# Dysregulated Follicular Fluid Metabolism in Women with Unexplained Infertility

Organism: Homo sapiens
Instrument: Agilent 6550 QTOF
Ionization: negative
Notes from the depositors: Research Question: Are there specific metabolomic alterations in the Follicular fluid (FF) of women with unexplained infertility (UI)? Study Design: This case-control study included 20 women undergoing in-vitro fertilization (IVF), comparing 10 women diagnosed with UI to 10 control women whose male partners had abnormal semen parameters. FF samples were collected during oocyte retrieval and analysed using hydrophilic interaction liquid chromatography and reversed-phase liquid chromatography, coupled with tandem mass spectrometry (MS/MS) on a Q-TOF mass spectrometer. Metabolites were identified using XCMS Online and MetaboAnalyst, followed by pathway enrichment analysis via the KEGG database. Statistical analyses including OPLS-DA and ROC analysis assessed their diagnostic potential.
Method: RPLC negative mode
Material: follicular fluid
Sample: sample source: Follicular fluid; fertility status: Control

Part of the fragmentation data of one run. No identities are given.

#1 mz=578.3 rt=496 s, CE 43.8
344.0	55
304.2	259
303.2	999
283.0	58
259.2	146
242.1	130
224.1	210
168.0	118
153.0	75
113.0	951

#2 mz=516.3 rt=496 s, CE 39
242.2	190
241.2	999
224.1	54

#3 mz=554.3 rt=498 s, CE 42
280.2	224
279.2	999
224.1	70

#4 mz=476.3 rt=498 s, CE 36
280.2	205
279.2	999
254.2	145
253.2	627
224.1	81
196.0	57
140.0	45

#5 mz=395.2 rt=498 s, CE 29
395.2	32
395.2	999
378.9	46
374.9	32
335.0	54
325.2	34
266.0	35
147.1	31
139.9	34
121.1	30

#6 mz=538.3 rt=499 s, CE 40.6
255.2	134
254.2	140
253.2	999
224.1	133
168.0	79

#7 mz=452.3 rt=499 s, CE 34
256.2	45
255.2	129
255.2	50
228.2	117
228.2	87
227.2	999
224.1	51
224.0	41
160.8	46

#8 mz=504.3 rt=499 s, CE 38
280.2	232
279.2	999
228.2	60
227.2	252
224.1	71

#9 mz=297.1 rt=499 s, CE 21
297.2	56
297.2	65
297.1	999
245.8	29
197.0	32
185.0	54
185.0	35
184.0	110
183.0	543
119.0	36

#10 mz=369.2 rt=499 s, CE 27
369.2	999
353.0	37
329.0	47
304.0	37
303.0	71
293.0	40
229.0	50
203.0	73
193.0	37
109.0	39

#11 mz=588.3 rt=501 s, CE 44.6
353.0	101
304.2	483
304.2	86
303.2	999
285.2	90
259.2	154
224.1	378
224.0	166
168.0	111
153.0	122

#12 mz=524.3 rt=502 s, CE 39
253.2	999
251.2	43
242.2	84
242.1	45
241.2	572
224.1	169
168.0	59
140.0	67

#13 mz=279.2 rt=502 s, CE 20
279.2	999
279.2	287
279.0	106
255.0	51
253.0	52
240.9	50
183.0	122
171.0	49
153.1	65
115.0	59

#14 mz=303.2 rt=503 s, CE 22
303.2	999
303.0	290
285.0	559
283.0	494
271.2	297
265.0	467
259.2	307
257.0	299
227.9	357
197.1	274

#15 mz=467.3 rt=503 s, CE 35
431.3	116
431.3	66
431.2	69
332.2	246
331.2	999
242.2	381
242.2	145
241.2	166
241.2	73
224.1	85

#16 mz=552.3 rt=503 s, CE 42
280.2	164
279.2	999
224.1	63

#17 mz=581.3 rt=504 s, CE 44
441.0	93
403.0	91
304.2	356
304.2	88
303.2	134
224.1	118
170.8	86
113.0	999
113.0	306
103.0	98

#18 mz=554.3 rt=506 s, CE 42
280.2	234
279.2	999
224.1	62

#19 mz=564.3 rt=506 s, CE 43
280.2	206
279.2	999
224.1	85
168.0	47

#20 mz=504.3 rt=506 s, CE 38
280.2	231
279.2	999
224.1	106
168.0	57

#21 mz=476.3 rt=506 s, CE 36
280.2	189
279.2	999
255.2	90
254.2	107
253.2	360
224.1	42
196.0	81
196.0	48
140.0	102

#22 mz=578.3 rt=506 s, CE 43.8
304.2	290
304.2	151
303.2	999
259.2	150
242.1	179
224.1	414
168.0	171
168.0	104
135.0	64
113.0	142

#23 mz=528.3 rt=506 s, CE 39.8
303.2	79
256.2	140
255.2	999
254.2	81
253.2	832
224.1	118
224.0	52
168.0	118
153.0	45

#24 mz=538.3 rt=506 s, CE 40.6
256.2	209
255.2	999
254.2	168
253.2	580
242.1	66
224.1	182
168.0	69
153.0	60

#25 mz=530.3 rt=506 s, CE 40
256.2	148
255.2	999
253.2	128
224.1	67

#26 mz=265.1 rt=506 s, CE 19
265.1	999
247.0	35
222.9	36
216.9	87
189.0	40
178.0	36
171.0	39
167.1	42
111.0	56
103.0	39

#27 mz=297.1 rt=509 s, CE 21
297.2	25
297.1	999
281.2	27
185.0	21
184.0	106
184.0	27
183.0	536
170.0	72
119.0	22

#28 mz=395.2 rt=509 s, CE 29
395.2	44
395.2	999
379.0	42
376.9	43
355.1	50
338.2	41
325.2	39
171.3	54
168.9	40
159.0	37

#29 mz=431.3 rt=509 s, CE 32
431.3	66
332.2	270
331.2	999
267.0	42

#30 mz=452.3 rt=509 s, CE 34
256.2	152
255.2	999
227.2	282
196.0	88
196.0	48

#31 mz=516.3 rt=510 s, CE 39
242.2	174
241.2	999
224.1	65
168.0	68

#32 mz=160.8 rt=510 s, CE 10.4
160.8	488
160.8	999
158.3	79
143.9	210
143.0	428
118.0	194
114.0	314

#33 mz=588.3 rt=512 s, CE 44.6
305.2	187
304.2	224
303.2	999
303.2	196
259.2	216
242.1	98
225.1	95
224.1	529
168.0	316
153.0	222

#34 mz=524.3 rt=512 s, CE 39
303.2	389
267.0	148
253.2	805
241.2	999
224.1	165
214.0	286
196.0	220
168.0	186
153.0	181
140.0	194

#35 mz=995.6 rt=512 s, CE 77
305.2	45
304.2	70
303.2	164
281.2	54
280.2	200
279.2	999
255.2	227
214.0	45
196.0	201
140.0	111

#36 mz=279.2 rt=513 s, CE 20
279.2	999
279.0	45
253.0	54
239.0	65
237.2	77
213.0	64
201.0	67
181.0	70
136.0	56
131.0	80

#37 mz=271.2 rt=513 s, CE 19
271.2	450
253.0	193
252.9	187
226.2	215
225.2	999
225.2	664
211.2	180
203.0	192
118.9	337
101.9	199

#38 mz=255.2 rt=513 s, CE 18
255.2	999
219.8	34
211.2	36
203.8	38
201.8	55
201.8	50
193.0	35
175.0	34
124.0	48
123.1	43

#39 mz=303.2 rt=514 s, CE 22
303.2	999
303.2	712
285.0	727
267.0	445
255.0	381
231.2	376
217.0	619
210.0	280
149.1	339
130.9	331

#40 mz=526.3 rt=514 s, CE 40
303.2	136
255.2	999
254.2	50
253.2	256
241.2	142
224.1	145
168.0	84

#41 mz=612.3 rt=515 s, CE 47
377.0	413
283.2	999
255.2	879
255.2	898
229.0	454
224.1	585
215.0	412
196.0	423
168.0	634
111.1	410

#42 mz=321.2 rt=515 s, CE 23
304.9	676
303.0	999
285.0	622
265.0	644
253.0	566
241.0	802
235.0	603
223.0	494
183.0	534
149.1	795

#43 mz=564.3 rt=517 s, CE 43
280.2	118
279.2	999
224.1	77
168.0	62

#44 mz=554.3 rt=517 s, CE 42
280.2	199
279.2	999
224.1	93

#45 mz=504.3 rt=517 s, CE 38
280.2	175
279.2	999
224.1	51
168.0	46

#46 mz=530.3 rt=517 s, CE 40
256.2	159
255.2	999
224.1	67

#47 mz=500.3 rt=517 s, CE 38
304.2	85
303.2	340
279.2	999
259.2	109
224.1	146
214.0	192
196.0	141
168.0	111
153.0	123
140.0	150

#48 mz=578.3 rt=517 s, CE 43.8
305.2	103
304.2	119
303.2	999
259.2	117
242.1	121
224.1	229
168.0	163
153.0	144
113.0	51

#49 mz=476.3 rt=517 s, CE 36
282.2	55
281.2	163
280.2	138
279.2	710
255.2	999
253.2	52
224.1	62
196.0	67
168.0	48
140.0	47

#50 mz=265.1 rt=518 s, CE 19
265.1	999
249.0	41
227.0	60
217.0	33
191.0	54
185.9	40
175.1	55
169.0	30
141.8	36
123.0	61

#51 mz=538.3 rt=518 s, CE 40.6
256.2	160
255.2	999
224.1	59

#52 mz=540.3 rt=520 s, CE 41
256.2	189
255.2	999
224.1	60
153.0	42

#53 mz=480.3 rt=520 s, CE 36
256.2	188
255.2	999
224.1	80
168.0	48

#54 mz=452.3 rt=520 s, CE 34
256.2	148
255.2	999
196.0	83
140.0	71

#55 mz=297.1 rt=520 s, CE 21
297.2	42
297.1	999
297.0	37
279.0	32
212.0	58
198.0	38
185.0	81
184.0	183
183.0	723
119.0	36

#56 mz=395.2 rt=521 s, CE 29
395.2	95
395.2	999
395.2	488
355.0	80
329.0	156
318.1	77
130.1	121
125.0	86
110.0	90
105.0	89

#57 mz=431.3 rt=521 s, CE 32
431.3	57
393.0	44
333.2	41
332.2	417
331.2	999
325.0	42
143.1	44

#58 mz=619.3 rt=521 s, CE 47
315.0	63
304.2	67
303.2	403
303.2	67
242.0	78
241.0	484
223.0	104
171.0	58
153.0	999
103.0	61

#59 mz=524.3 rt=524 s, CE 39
329.2	365
303.2	374
283.2	422
253.2	506
241.2	999
229.2	254
214.0	504
196.0	473
153.0	317
140.0	705

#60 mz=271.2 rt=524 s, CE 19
271.2	402
271.2	69
271.0	46
226.2	265
226.2	65
225.2	999
204.0	50
143.0	94
124.9	42

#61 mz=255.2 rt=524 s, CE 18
255.3	29
255.2	999
255.0	28
235.0	56
227.0	40
209.0	35
201.8	41
171.0	52
166.9	20
123.0	51

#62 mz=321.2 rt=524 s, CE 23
321.2	853
321.0	492
303.0	581
265.0	959
255.9	783
217.0	588
197.1	702
171.0	999
149.1	766
112.0	569

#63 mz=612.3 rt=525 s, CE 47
453.0	432
403.0	831
327.2	421
321.2	433
284.2	455
255.2	999
224.0	458
168.0	919
149.1	547
121.1	430

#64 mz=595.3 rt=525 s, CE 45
315.0	75
291.0	41
281.2	60
280.2	137
279.2	999
242.0	56
241.0	407
223.0	50
153.0	758
103.0	84

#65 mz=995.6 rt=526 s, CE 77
305.2	465
304.2	320
303.2	925
281.2	751
279.2	750
256.2	236
255.2	999
214.0	241
196.0	377
140.0	311

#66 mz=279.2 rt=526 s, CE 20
279.2	999
279.2	165
261.0	105
259.0	78
255.0	84
241.0	154
229.0	91
217.0	148
193.0	95
143.0	151

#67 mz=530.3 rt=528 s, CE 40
256.2	189
255.2	999
224.1	77

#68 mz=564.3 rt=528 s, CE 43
282.2	72
281.2	204
280.2	201
279.2	999
242.1	43
224.1	144
168.0	76
153.0	48

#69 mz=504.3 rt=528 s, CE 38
282.2	73
281.2	237
280.2	187
279.2	999
224.1	95
168.0	89

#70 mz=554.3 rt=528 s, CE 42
281.2	163
280.2	163
279.2	999
224.1	113
168.0	45

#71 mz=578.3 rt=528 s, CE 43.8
306.2	197
305.2	736
304.2	319
303.2	999
260.2	128
259.2	116
225.1	104
224.1	407
168.0	189
153.0	219

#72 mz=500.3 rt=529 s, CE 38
305.2	305
305.2	77
304.2	196
303.2	304
279.2	999
224.1	106
214.0	98
196.0	228
153.0	86
140.0	70

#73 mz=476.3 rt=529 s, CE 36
282.2	63
281.2	268
279.2	107
255.2	999
224.1	59
168.0	41

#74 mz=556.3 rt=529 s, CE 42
282.2	181
281.2	999
280.2	307
279.2	834
279.2	186
224.1	200
168.0	64
153.0	80

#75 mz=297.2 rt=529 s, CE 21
297.1	999
258.9	44
251.2	52
239.1	47
185.0	46
185.0	57
184.0	301
184.0	110
183.0	660
119.0	54

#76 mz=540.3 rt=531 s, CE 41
256.2	179
255.2	999
224.1	67
168.0	59

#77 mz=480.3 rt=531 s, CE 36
256.2	204
255.2	999
224.1	56
153.0	41

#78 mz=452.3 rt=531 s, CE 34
256.2	169
255.2	999
196.0	110
196.0	47
140.0	91

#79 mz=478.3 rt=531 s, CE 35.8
281.2	98
256.2	159
255.2	999
224.1	57
168.0	41

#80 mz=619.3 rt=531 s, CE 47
315.0	63
304.2	80
303.2	348
303.2	40
241.0	423
223.0	62
154.0	54
153.0	999

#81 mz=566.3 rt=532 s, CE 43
282.2	212
281.2	999
279.2	59
224.1	75

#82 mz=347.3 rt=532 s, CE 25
347.2	693
329.0	588
326.9	774
308.0	619
289.0	809
283.2	440
279.0	773
269.1	999
176.1	557
161.0	878

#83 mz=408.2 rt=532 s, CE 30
408.2	162
391.0	142
316.3	133
315.2	248
314.2	827
202.1	141
167.9	131
167.0	999
153.0	237
139.0	207

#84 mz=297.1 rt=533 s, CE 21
297.2	59
297.1	999
279.0	60
252.2	39
251.2	56
186.0	35
185.0	57
184.0	284
183.0	33
183.0	729

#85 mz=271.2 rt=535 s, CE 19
271.2	478
253.0	60
226.2	143
226.2	57
225.2	999
223.2	56
207.0	44

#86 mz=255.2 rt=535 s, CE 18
255.3	19
255.2	999
255.0	50
255.0	37
229.0	33
219.0	19
205.0	24
141.0	41
109.0	21
108.0	17

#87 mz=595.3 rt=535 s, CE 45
347.0	55
315.0	75
281.2	47
280.2	174
279.2	999
242.0	47
241.0	395
154.0	57
153.0	826
119.1	44

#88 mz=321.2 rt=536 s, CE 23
321.2	424
321.2	316
235.0	263
225.0	192
209.1	266
197.0	260
193.0	187
191.2	294
184.0	504
183.0	999

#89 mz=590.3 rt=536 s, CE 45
346.0	51
306.2	305
305.2	999
303.2	63
242.1	95
224.1	158
207.0	40
168.0	155
153.0	83
135.9	78

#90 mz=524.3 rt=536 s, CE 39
331.3	328
329.2	855
241.2	707
239.2	338
224.1	600
214.0	548
196.0	988
168.0	429
153.0	538
140.0	999

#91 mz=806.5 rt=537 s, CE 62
313.2	54
312.2	176
311.2	999
184.0	49
183.0	167

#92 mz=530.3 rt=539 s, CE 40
256.2	192
255.2	999
224.1	90

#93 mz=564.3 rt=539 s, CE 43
282.2	277
281.2	999
280.2	253
279.2	626
242.1	54
224.1	147
168.0	52
153.0	69

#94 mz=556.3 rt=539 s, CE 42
282.2	251
281.2	999
280.2	45
279.2	114
224.1	116

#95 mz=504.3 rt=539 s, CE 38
282.2	236
281.2	999
280.2	143
279.2	649
242.1	46
224.1	128
168.0	72
153.0	95

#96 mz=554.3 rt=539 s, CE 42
282.2	205
281.2	999
280.2	159
279.2	630
224.1	166
168.0	67
153.0	60

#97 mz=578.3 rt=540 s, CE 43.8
306.2	268
305.2	999
304.2	183
303.2	547
259.2	62
242.1	79
224.1	306
168.0	136
153.0	106
113.0	75

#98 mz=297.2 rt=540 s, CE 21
297.2	170
297.1	999
279.0	52
251.2	106
233.2	51
205.0	54
185.0	76
184.0	200
183.0	443
119.0	58

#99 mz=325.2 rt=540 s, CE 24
325.3	29
325.2	999
239.0	28
225.0	37
197.0	86
185.0	47
184.0	75
183.0	559
167.6	46
147.8	26

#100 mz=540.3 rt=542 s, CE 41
256.2	142
255.2	999
224.1	66
